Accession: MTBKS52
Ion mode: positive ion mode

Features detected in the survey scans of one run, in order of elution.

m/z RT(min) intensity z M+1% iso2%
265.971 16.47 5.7e1 - - -
744.578 16.47 4.4e1 - - -
712.670 16.47 3.9e1 - - -
685.439 16.47 2.4e1 - - -
650.643 16.48 1.1e2 - - -
553.554 16.48 7.3e1 - - -
555.566 16.48 4.8e1 - - -
708.720 16.48 4.7e1 - - -
736.750 16.48 4.4e1 - - -
497.485 16.48 3.0e1 - - -
635.632 16.49 8.4e1 - - -
556.579 16.49 5.5e1 - - -
612.190 16.49 5.1e1 - - -
509.485 16.49 3.3e1 - - -
610.188 16.50 1.0e2 - - -
581.580 16.51 1.0e2 - - -
653.683 16.51 4.5e1 - - -
722.581 16.51 2.8e1 - - -
607.592 16.51 1.1e2 - - -
658.620 16.51 9.4e1 - - -
551.537 16.51 7.0e1 - - -
563.532 16.51 5.8e1 - - -
548.522 16.52 9.9e1 - - -
593.586 16.52 9.7e1 - - -
643.584 16.52 5.9e1 - - -
710.686 16.52 4.2e1 - - -
734.765 16.52 3.8e1 - - -
731.689 16.52 3.2e1 - - -
421.331 16.52 2.5e1 - - -
554.562 16.53 1.1e2 - - -
603.564 16.53 7.9e1 - - -
591.560 16.53 7.9e1 - - -
325.332 16.53 6.4e1 - - -
675.656 16.53 5.8e1 - - -
671.628 16.53 5.3e1 - - -
652.650 16.54 8.8e1 - - -
579.563 16.54 8.7e1 - - -
611.189 16.54 4.0e1 - - -
519.467 16.54 3.2e1 - - -
103.958 16.54 2.6e1 - - -
583.590 16.55 6.9e1 - - -
619.598 16.56 9.1e1 - - -
628.594 16.56 6.6e1 - - -
539.535 16.56 5.9e1 - - -
546.499 16.56 5.6e1 - - -
487.391 16.56 4.2e1 - - -
129.993 16.56 3.3e1 - - -
355.285 16.56 2.9e1 - - -
516.444 16.56 2.6e1 - - -
676.676 16.57 1.0e2 - - -
520.482 16.57 6.0e1 - - -
599.535 16.57 4.6e1 - - -
617.452 16.57 3.8e1 - - -
562.534 16.57 1.0e2 1 58 -
560.521 16.57 8.4e1 - - -
512.514 16.57 7.1e1 - - -
362.936 16.57 5.4e1 - - -
605.585 16.58 9.3e1 - - -
683.630 16.58 4.4e1 - - -
635.630 16.59 1.0e2 - - -
673.647 16.59 7.2e1 - - -
508.486 16.59 6.9e1 - - -
768.731 16.59 1.9e1 - - -
660.648 16.60 1.1e2 - - -
430.919 16.60 8.8e1 - - -
640.577 16.60 6.0e1 - - -
730.723 16.60 4.6e1 - - -
450.402 16.60 2.6e1 - - -
662.668 16.61 1.1e2 - - -
630.598 16.61 1.1e2 - - -
522.494 16.61 7.2e1 - - -
532.488 16.61 5.3e1 - - -
625.665 16.61 4.8e1 - - -
722.741 16.61 3.5e1 - - -
492.443 16.61 3.3e1 - - -
735.748 16.61 3.0e1 - - -
607.600 16.62 1.1e2 - - -
586.535 16.62 6.6e1 - - -
518.472 16.62 4.7e1 - - -
566.902 16.62 4.5e1 - - -
707.720 16.62 3.8e1 - - -
514.534 16.62 3.7e1 - - -
470.473 16.62 2.3e1 - - -
522.508 16.62 9.1e1 - - -
584.589 16.62 5.5e1 - - -
485.374 16.62 3.6e1 - - -
146.986 16.63 3.5e1 - - -
129.989 16.63 3.2e1 - - -
503.421 16.63 2.8e1 - - -
577.547 16.64 9.1e1 - - -
642.594 16.64 8.1e1 - - -
553.548 16.64 7.6e1 - - -
265.968 16.64 7.2e1 - - -
535.499 16.64 6.1e1 - - -
102.073 16.64 1.8e1 - - -
488.410 16.64 1.6e1 - - -
662.655 16.65 1.1e2 - - -
689.680 16.65 5.0e1 - - -
422.342 16.65 3.8e1 - - -
653.557 16.65 2.8e1 - - -
652.669 16.66 9.4e1 - - -
523.506 16.66 5.6e1 - - -
487.365 16.66 4.6e1 - - -
664.667 16.67 1.0e2 - - -
609.603 16.68 8.1e1 - - -
528.538 16.68 3.9e1 - - -
513.543 16.68 3.0e1 - - -
783.589 16.68 8.5e1 - - -
631.594 16.68 8.1e1 - - -
704.701 16.68 7.8e1 - - -
510.513 16.68 7.5e1 - - -
614.560 16.68 7.2e1 - - -
655.606 16.68 4.8e1 - - -
544.487 16.68 4.1e1 - - -
498.898 16.68 4.1e1 - - -
604.580 16.69 1.2e2 - - -
623.637 16.69 1.1e2 - - -
619.598 16.69 8.5e1 - - -
591.567 16.69 8.4e1 - - -
575.540 16.69 6.7e1 - - -
563.533 16.69 6.4e1 - - -
561.514 16.69 6.1e1 - - -
517.458 16.69 2.8e1 - - -
674.656 16.70 1.0e2 - - -
430.922 16.70 9.5e1 - - -
651.629 16.70 7.8e1 - - -
406.335 16.70 7.3e1 - - -
720.732 16.70 6.0e1 - - -
657.626 16.70 5.8e1 - - -
468.465 16.70 2.8e1 - - -
619.418 16.70 1.6e1 - - -
616.584 16.71 1.2e2 - - -
672.645 16.71 8.6e1 - - -
520.487 16.71 6.6e1 - - -
496.490 16.71 6.5e1 1 48 -
338.346 16.71 4.2e1 - - -
355.280 16.71 4.1e1 - - -
399.308 16.71 4.1e1 - - -
509.494 16.71 3.5e1 - - -
570.452 16.71 2.7e1 - - -
688.659 16.72 7.2e1 - - -
701.643 16.72 6.6e1 - - -
684.643 16.72 6.5e1 - - -
742.719 16.72 3.6e1 - - -
491.400 16.72 2.4e1 - - -
534.509 16.73 8.6e1 - - -
690.703 16.73 7.8e1 - - -
634.888 16.73 3.9e1 - - -
567.564 16.73 8.8e1 - - -
362.933 16.73 6.6e1 - - -
566.895 16.73 4.9e1 - - -
514.530 16.73 3.9e1 - - -
598.495 16.73 3.6e1 - - -
545.489 16.73 3.5e1 - - -
129.993 16.73 3.4e1 - - -
747.665 16.73 3.1e1 - - -
503.411 16.73 2.5e1 - - -
605.589 16.74 9.4e1 - - -
536.521 16.74 9.2e1 - - -
603.575 16.74 7.6e1 - - -
642.594 16.74 7.4e1 - - -
723.661 16.74 4.3e1 - - -
523.498 16.74 4.1e1 - - -
519.473 16.74 3.4e1 - - -
711.631 16.74 3.1e1 - - -
771.735 16.74 1.9e1 - - -
624.637 16.75 1.1e2 - - -
638.642 16.75 1.1e2 - - -
565.552 16.75 8.3e1 - - -
637.641 16.75 8.3e1 - - -
699.652 16.75 6.0e1 - - -
443.329 16.75 4.0e1 - - -
605.891 16.75 3.0e1 - - -
516.451 16.75 2.9e1 - - -
355.292 16.75 2.5e1 - - -
664.673 16.76 1.1e2 - - -
602.563 16.76 1.1e2 - - -
581.580 16.76 9.0e1 - - -
631.583 16.76 8.2e1 - - -
551.535 16.76 7.4e1 - - -
512.513 16.76 6.5e1 - - -
547.510 16.76 4.6e1 - - -
573.501 16.76 4.6e1 - - -
469.935 16.76 3.7e1 - - -
538.543 16.77 1.2e2 - - -
554.565 16.77 1.1e2 - - -
414.272 16.77 1.0e2 - - -
144.986 16.77 7.5e1 - - -
546.504 16.77 7.3e1 - - -
553.558 16.77 6.7e1 - - -
518.479 16.77 5.5e1 - - -
479.431 16.77 2.0e1 - - -
562.540 16.78 1.1e2 - - -
652.673 16.78 1.1e2 - - -
526.528 16.78 8.8e1 - - -
265.972 16.78 7.6e1 - - -
583.597 16.78 6.3e1 - - -
716.706 16.78 6.0e1 - - -
720.715 16.78 5.9e1 - - -
714.665 16.78 4.8e1 - - -
401.944 16.78 2.9e1 - - -
704.700 16.79 8.9e1 - - -
569.566 16.79 6.9e1 - - -
537.523 16.79 6.5e1 - - -
638.657 16.79 1.0e2 - - -
672.655 16.79 9.0e1 - - -
591.560 16.79 8.8e1 - - -
490.445 16.79 2.5e1 - - -
593.578 16.80 1.0e2 - - -
560.521 16.80 8.5e1 - - -
601.548 16.80 6.6e1 - - -
572.518 16.80 5.6e1 - - -
530.460 16.80 2.7e1 - - -
540.547 16.81 1.0e2 - - -
486.258 16.81 2.9e1 - - -
621.615 16.82 1.1e2 - - -
656.619 16.82 8.1e1 - - -
671.636 16.82 6.4e1 - - -
532.475 16.82 6.3e1 - - -
473.374 16.82 1.9e1 - - -
690.676 16.83 1.0e2 - - -
659.623 16.83 7.7e1 - - -
629.585 16.83 7.5e1 - - -
670.630 16.83 7.0e1 - - -
698.652 16.83 5.9e1 - - -
521.486 16.83 5.7e1 - - -
542.131 16.83 3.5e1 - - -
727.702 16.83 3.3e1 - - -
607.600 16.84 1.2e2 - - -
616.592 16.84 1.1e2 - - -
678.681 16.84 1.0e2 - - -
510.502 16.84 8.7e1 - - -
690.691 16.84 7.9e1 - - -
549.522 16.84 6.7e1 - - -
624.626 16.84 1.2e2 - - -
496.485 16.84 6.1e1 - - -
586.528 16.84 5.9e1 - - -
504.453 16.84 3.8e1 - - -
630.603 16.85 1.2e2 - - -
702.687 16.85 9.1e1 - - -
615.558 16.85 6.2e1 - - -
653.664 16.85 5.3e1 - - -
681.632 16.85 4.4e1 - - -
660.639 16.86 1.2e2 - - -
630.594 16.86 1.1e2 - - -
526.537 16.86 9.3e1 - - -
706.701 16.86 8.4e1 - - -
683.623 16.86 4.6e1 - - -
469.928 16.86 3.4e1 - - -
136.025 16.86 3.0e1 - - -
149.939 16.86 1.9e1 - - -
776.714 16.86 1.8e1 - - -
567.565 16.87 1.0e2 - - -
666.669 16.87 9.5e1 - - -
645.606 16.87 9.3e1 - - -
512.517 16.87 6.5e1 - - -
498.910 16.87 4.2e1 - - -
326.887 16.87 2.1e1 - - -
554.573 16.88 1.1e2 - - -
715.663 16.88 4.6e1 - - -
703.690 16.88 4.5e1 - - -
147.935 16.88 2.6e1 - - -
616.587 16.89 1.1e2 - - -
574.536 16.89 1.1e2 - - -
619.599 16.89 9.7e1 - - -
581.581 16.89 9.5e1 - - -
672.652 16.89 9.5e1 - - -
524.524 16.89 9.5e1 - - -
617.579 16.89 8.6e1 - - -
685.632 16.89 6.9e1 - - -
714.679 16.89 4.9e1 - - -
511.511 16.89 4.9e1 - - -
609.609 16.90 1.1e2 - - -
577.547 16.90 9.2e1 - - -
687.652 16.90 7.0e1 - - -
644.611 16.90 1.1e2 - - -
647.628 16.90 1.1e2 - - -
698.655 16.90 5.9e1 - - -
391.284 16.90 4.1e1 - - -
726.718 16.90 4.0e1 - - -
738.658 16.90 2.2e1 - - -
721.558 16.91 3.4e1 - - -
430.916 16.92 9.6e1 - - -
600.558 16.92 7.4e1 - - -
523.509 16.92 5.9e1 - - -
129.993 16.92 4.1e1 - - -
727.688 16.92 3.5e1 - - -
658.627 16.93 1.1e2 - - -
605.578 16.93 1.0e2 - - -
688.676 16.93 9.5e1 - - -
686.656 16.93 9.0e1 - - -
559.486 16.93 4.6e1 - - -
681.600 16.93 3.4e1 - - -
595.592 16.94 1.0e2 - - -
631.596 16.94 8.6e1 - - -
643.595 16.94 7.1e1 - - -
525.525 16.94 5.0e1 - - -
509.490 16.94 3.7e1 - - -
711.655 16.94 3.4e1 - - -
529.431 16.94 2.3e1 - - -
265.969 16.95 8.0e1 - - -
482.466 16.95 4.7e1 - - -
455.356 16.95 2.7e1 - - -
689.641 16.95 4.8e1 - - -
613.541 16.95 4.4e1 - - -
640.577 16.95 4.2e1 - - -
478.447 16.95 2.6e1 - - -
144.989 16.96 7.8e1 - - -
690.686 16.96 7.5e1 - - -
268.269 16.98 7.1e1 - - -
665.674 16.98 5.5e1 - - -
103.961 16.98 2.3e1 - - -
649.655 16.99 1.2e2 - - -
226.220 16.99 9.1e1 - - -
339.150 16.99 7.5e1 - - -
685.444 16.99 7.4e1 - - -
211.178 16.99 5.0e1 - - -
240.240 17.00 8.2e1 - - -
392.311 17.00 6.9e1 - - -
175.156 17.00 5.7e1 - - -
693.704 17.00 4.1e1 - - -
284.190 17.01 9.6e1 - - -
376.324 17.01 6.7e1 - - -
221.184 17.01 4.5e1 - - -
671.618 17.02 6.2e1 - - -
692.700 17.03 9.5e1 - - -
615.545 17.03 5.5e1 - - -
776.787 17.03 2.1e1 - - -
583.600 17.04 5.8e1 - - -
707.743 17.05 3.1e1 - - -
540.559 17.06 1.1e2 - - -
688.676 17.06 1.1e2 - - -
115.089 17.06 1.1e2 - - -
614.570 17.06 1.0e2 - - -
566.882 17.06 6.7e1 - - -
742.735 17.06 4.2e1 - - -
487.401 17.06 4.1e1 - - -
491.438 17.06 2.9e1 - - -
326.884 17.06 2.6e1 - - -
158.970 17.06 1.2e2 - - -
413.270 17.06 1.0e2 - - -
546.505 17.06 9.2e1 - - -
549.511 17.06 8.4e1 - - -
600.559 17.07 8.5e1 - - -
362.935 17.08 9.3e1 - - -
628.575 17.08 8.4e1 - - -
507.460 17.08 3.9e1 - - -
794.756 17.08 2.6e1 - - -
577.555 17.09 9.8e1 - - -
629.574 17.09 9.6e1 - - -
665.658 17.09 9.5e1 - - -
573.511 17.09 6.9e1 - - -
533.486 17.09 6.0e1 - - -
527.535 17.09 4.7e1 - - -
452.405 17.09 3.1e1 - - -
534.508 17.10 1.1e2 - - -
584.597 17.10 8.5e1 - - -
684.647 17.10 8.2e1 - - -
518.475 17.10 5.2e1 - - -
368.395 17.10 5.2e1 - - -
393.299 17.10 5.1e1 - - -
484.482 17.10 5.1e1 - - -
672.641 17.11 1.2e2 - - -
560.519 17.11 1.1e2 - - -
686.672 17.11 1.0e2 - - -
657.612 17.11 8.9e1 - - -
555.561 17.11 6.3e1 - - -
504.452 17.11 5.1e1 - - -
603.564 17.12 1.1e2 - - -
525.520 17.12 7.6e1 - - -
530.472 17.12 5.6e1 - - -
707.540 17.12 4.6e1 - - -
680.690 17.12 1.0e2 - - -
702.672 17.12 1.0e2 - - -
512.526 17.12 9.2e1 - - -
265.968 17.12 8.9e1 - - -
494.476 17.12 7.2e1 - - -
498.903 17.12 6.7e1 - - -
406.336 17.12 6.2e1 - - -
464.412 17.12 3.1e1 - - -
450.395 17.12 2.8e1 - - -
567.571 17.13 1.1e2 - - -
589.555 17.13 9.0e1 - - -
615.558 17.13 9.0e1 - - -
537.521 17.13 7.3e1 - - -
581.575 17.14 1.2e2 - - -
540.543 17.14 1.2e2 - - -
651.658 17.14 1.1e2 - - -
643.603 17.14 9.1e1 - - -
510.509 17.14 9.1e1 - - -
753.426 17.14 6.9e1 - - -
529.568 17.14 2.2e1 - - -
553.551 17.15 1.1e2 - - -
586.538 17.15 1.0e2 - - -
675.656 17.15 8.8e1 - - -
745.752 17.15 4.3e1 - - -
762.800 17.15 3.6e1 - - -
516.491 17.15 2.7e1 - - -
701.418 17.16 1.0e2 - - -
736.551 17.16 9.5e1 - - -
